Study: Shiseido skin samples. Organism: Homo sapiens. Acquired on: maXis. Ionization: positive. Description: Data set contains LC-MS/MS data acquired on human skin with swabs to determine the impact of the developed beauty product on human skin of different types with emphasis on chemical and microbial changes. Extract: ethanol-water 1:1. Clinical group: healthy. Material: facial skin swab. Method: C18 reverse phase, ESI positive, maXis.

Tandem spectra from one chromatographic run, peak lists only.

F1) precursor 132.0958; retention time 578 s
86.0955 [100] 86.1126 [16] 86.9361 [21] 87.1011 [20] 108.9525 [6]

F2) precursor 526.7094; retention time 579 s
80.9518 [21] 190.9012 [100] 208.9124 [24] 210.1220 [25] 250.8650 [23] 266.1003 [15] 313.8962 [16] 322.9600 [20] 330.9908 [24] 358.8375 [22] 360.0496 [19] 395.0117 [19] 402.2110 [20] 511.3519 [15]

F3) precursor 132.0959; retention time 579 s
86.0961 [100] 91.9648 [36] 99.8818 [7] 106.0052 [6] 111.0186 [57]

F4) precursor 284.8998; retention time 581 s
86.0628 [54] 90.9751 [78] 97.1006 [74] 123.0689 [78] 136.0702 [41] 212.8825 [51] 216.9189 [100] 230.8603 [53] 243.8764 [52] 251.9111 [52] 258.1512 [49] 265.0696 [60] 279.9022 [82] 283.2194 [57]

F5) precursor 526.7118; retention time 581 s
162.9044 [41] 173.1575 [27] 190.8997 [100] 208.9107 [9] 209.9185 [38] 313.1208 [35] 319.0029 [29] 320.8307 [17] 355.0207 [36] 357.2032 [12] 394.1996 [25] 412.4376 [25] 523.4315 [18]

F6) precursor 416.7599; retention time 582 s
80.9466 [100] 155.9361 [23] 190.9619 [27] 288.8322 [35] 330.1689 [27] 355.9281 [53] 383.9017 [8] 414.3455 [23] 415.2272 [31]

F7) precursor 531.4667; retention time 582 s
183.2051 [100] 186.0151 [100] 190.8967 [90] 198.8627 [94] 210.9090 [99] 226.9469 [88] 262.8651 [73] 333.0710 [74] 363.9043 [79] 364.7864 [86] 414.9631 [81] 428.0859 [74] 472.9808 [97] 506.7215 [84]

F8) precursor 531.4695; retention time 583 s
142.9347 [71] 175.0320 [53] 212.9233 [52] 246.0969 [83] 279.1876 [64] 294.9357 [67] 361.0245 [55] 364.8530 [57] 366.9053 [100] 367.2108 [62] 399.1921 [85] 491.3365 [55] 511.2809 [76] 528.4139 [63]

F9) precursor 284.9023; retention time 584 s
80.9473 [51] 150.9524 [79] 158.9643 [100] 170.0251 [54] 202.0230 [68] 216.9071 [45] 261.8872 [81] 279.8995 [57] 283.0999 [43] 283.2802 [50]

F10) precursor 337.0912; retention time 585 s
176.1260 [15] 190.9039 [47] 288.8718 [14] 333.0265 [15] 335.2111 [100]

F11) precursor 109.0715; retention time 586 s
99.5097 [12] 109.0746 [100]

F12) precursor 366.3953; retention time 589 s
80.9479 [36] 132.9845 [100] 142.8994 [56] 158.9624 [67] 174.0347 [72] 196.9002 [42] 198.8599 [67] 200.9896 [65] 206.8875 [56] 224.1293 [80] 226.1325 [62] 240.9800 [83] 340.1492 [17] 364.2399 [49]

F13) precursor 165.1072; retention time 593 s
80.9436 [27] 91.0520 [49] 124.0862 [100] 125.0690 [55] 137.0936 [29] 148.0850 [13]

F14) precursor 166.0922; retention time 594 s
80.9479 [45] 83.0574 [100] 123.0875 [25] 124.0930 [65] 137.1067 [37] 147.0931 [61] 150.0476 [34]

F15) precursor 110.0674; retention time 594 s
109.0746 [100] 110.0688 [71] 110.4598 [6]

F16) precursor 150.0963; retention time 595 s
82.9426 [54] 109.0742 [46] 150.0986 [100]

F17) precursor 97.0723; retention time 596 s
97.0766 [100]

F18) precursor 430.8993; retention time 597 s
90.9743 [21] 196.9713 [10] 226.9505 [100] 227.9505 [13] 251.0505 [9] 294.9336 [11] 330.8636 [8] 335.1013 [12] 384.8660 [9] 392.8543 [14] 394.3102 [10] 415.8770 [8] 428.2989 [8] 428.3864 [14]

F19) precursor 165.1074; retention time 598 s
84.9583 [32] 110.0819 [43] 116.9511 [40] 118.9697 [48] 119.9415 [25] 123.0921 [42] 131.9727 [20] 135.9678 [47] 137.9625 [54] 143.9985 [100] 144.9968 [37] 147.9851 [8] 152.9731 [34] 163.0453 [8]

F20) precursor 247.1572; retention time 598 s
106.0867 [20] 116.9748 [20] 124.0854 [100] 124.1511 [9] 138.9669 [14] 165.1104 [16] 187.9215 [20] 189.1156 [18] 204.1302 [25] 214.9534 [20] 218.1263 [14] 225.9295 [36] 229.9921 [20] 244.9108 [20]

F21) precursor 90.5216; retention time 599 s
79.0155 [59] 87.9998 [15] 88.0213 [100] 88.0830 [2] 88.0999 [5]

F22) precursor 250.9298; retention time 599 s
140.9170 [20] 158.9263 [12] 170.9272 [26] 176.9415 [18] 186.9207 [18] 194.9474 [19] 196.8388 [11] 204.9330 [21] 214.9191 [69] 222.9432 [31] 226.9291 [12] 232.9272 [100] 234.9423 [11] 244.9232 [13]

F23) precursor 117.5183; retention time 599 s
99.9493 [84] 100.0250 [100] 100.9978 [36]

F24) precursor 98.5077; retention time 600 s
77.9956 [39] 79.0173 [57] 80.9909 [14] 86.0046 [13] 87.0033 [100] 88.0032 [12] 88.0219 [37] 89.9330 [4] 95.0321 [13] 96.0080 [42] 97.0057 [11]

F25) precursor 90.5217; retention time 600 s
79.0165 [33] 80.0156 [10] 88.0234 [100]

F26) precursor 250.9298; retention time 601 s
140.9137 [56] 173.8911 [29] 176.9344 [66] 186.9235 [28] 190.9408 [33] 209.9540 [71] 214.9161 [51] 222.9454 [32] 227.9568 [81] 228.9359 [30] 232.9256 [93] 234.9484 [100] 236.9482 [32] 246.9027 [30]
